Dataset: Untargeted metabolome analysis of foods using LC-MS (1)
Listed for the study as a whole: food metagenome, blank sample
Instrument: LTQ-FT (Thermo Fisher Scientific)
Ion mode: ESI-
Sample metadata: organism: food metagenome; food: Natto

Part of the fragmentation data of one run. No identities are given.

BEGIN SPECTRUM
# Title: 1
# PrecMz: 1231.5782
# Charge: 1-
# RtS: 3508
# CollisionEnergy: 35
#m/z,Int.
1212.534,64
1189.535,999
1188.583,130
1171.613,257
1170.792,63
1061.528,112
1051.550,160
1043.603,239
1042.949,117
1025.511,263
1007.444,44
967.479,194
925.476,113
923.418,46
907.402,52
881.542,145
863.622,70
719.491,45
END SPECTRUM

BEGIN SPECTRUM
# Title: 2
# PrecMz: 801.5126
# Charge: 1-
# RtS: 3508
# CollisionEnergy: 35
#m/z,Int.
730.475,219
729.498,322
717.589,245
716.510,426
714.483,110
673.506,218
672.506,396
623.515,106
574.581,87
568.459,350
509.444,136
476.435,252
475.325,999
455.427,153
404.293,97
403.285,461
391.316,111
390.274,441
END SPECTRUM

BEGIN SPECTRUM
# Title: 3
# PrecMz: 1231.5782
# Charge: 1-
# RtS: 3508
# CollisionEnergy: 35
#m/z,Int.
1190.594,542
1189.547,999
1172.501,130
1171.453,234
1052.322,83
1051.446,217
1044.578,188
1043.497,324
1026.504,163
1025.479,272
968.655,63
967.283,147
926.441,62
925.535,100
923.541,61
882.427,100
881.467,150
863.484,61
END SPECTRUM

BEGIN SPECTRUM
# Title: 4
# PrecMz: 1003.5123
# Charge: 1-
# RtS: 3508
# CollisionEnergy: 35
#m/z,Int.
989.402,127
986.505,999
982.111,119
981.256,92
974.425,315
973.002,182
960.767,96
959.969,165
854.572,97
779.994,82
779.306,128
777.862,80
727.637,71
717.534,103
653.545,112
645.235,87
599.538,138
587.785,65
END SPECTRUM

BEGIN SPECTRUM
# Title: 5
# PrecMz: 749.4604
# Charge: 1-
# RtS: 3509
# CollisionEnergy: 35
#m/z,Int.
715.440,56
705.531,91
618.480,41
602.523,160
536.432,157
518.357,44
489.390,274
389.319,999
376.394,49
371.303,716
END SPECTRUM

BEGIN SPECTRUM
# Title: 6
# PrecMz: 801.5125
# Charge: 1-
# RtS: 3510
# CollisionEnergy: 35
#m/z,Int.
730.531,149
729.551,327
717.555,189
716.584,496
715.636,129
714.503,117
695.474,101
673.571,130
672.484,466
569.501,93
568.490,355
509.418,193
476.405,194
475.359,999
455.471,187
404.383,96
403.318,539
390.333,425
END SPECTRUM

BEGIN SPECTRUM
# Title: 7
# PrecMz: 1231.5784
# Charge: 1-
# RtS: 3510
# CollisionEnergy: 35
#m/z,Int.
1190.499,577
1189.547,999
1172.551,120
1171.493,203
1085.392,87
1061.547,80
1052.571,96
1051.486,177
1044.638,208
1043.513,315
1026.605,139
1025.544,281
968.365,76
967.479,177
925.439,105
882.512,83
881.505,148
863.555,107
END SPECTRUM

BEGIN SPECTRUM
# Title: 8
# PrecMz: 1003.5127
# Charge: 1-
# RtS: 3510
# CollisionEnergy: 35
#m/z,Int.
986.686,703
986.041,890
974.456,497
973.125,473
960.977,238
960.286,999
944.510,182
916.326,344
842.725,166
773.590,277
753.971,258
744.452,193
728.305,262
704.796,211
655.590,170
599.420,315
579.386,170
483.498,159
END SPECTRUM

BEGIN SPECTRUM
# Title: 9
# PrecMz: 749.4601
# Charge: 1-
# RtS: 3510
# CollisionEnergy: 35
#m/z,Int.
731.517,78
715.536,48
705.455,122
602.544,170
536.539,117
491.508,48
489.389,235
390.390,64
389.315,999
376.411,43
372.288,63
371.302,638
END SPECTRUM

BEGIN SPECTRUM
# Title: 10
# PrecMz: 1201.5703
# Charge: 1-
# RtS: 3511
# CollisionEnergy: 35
#m/z,Int.
1159.506,999
1141.562,377
1083.400,48
1055.448,76
1051.586,155
1021.043,98
1013.568,155
1009.350,121
995.553,152
967.455,493
959.323,54
925.463,120
923.464,61
907.340,119
871.631,81
863.586,59
763.487,54
749.520,66
END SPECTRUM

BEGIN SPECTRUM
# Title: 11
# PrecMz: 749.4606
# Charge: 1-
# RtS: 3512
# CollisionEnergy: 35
#m/z,Int.
731.503,41
715.377,71
705.519,89
602.392,162
536.464,152
518.423,42
491.430,49
489.422,241
389.296,999
376.388,46
371.345,770
END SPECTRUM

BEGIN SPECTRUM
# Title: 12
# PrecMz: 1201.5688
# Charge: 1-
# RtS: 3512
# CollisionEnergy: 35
#m/z,Int.
1159.569,999
1141.573,372
1083.496,84
1055.592,47
1051.555,160
1031.576,58
1020.950,81
1013.556,169
1009.375,143
995.649,141
967.481,433
949.322,51
925.480,118
923.587,67
907.411,112
871.596,90
863.504,53
763.530,52
END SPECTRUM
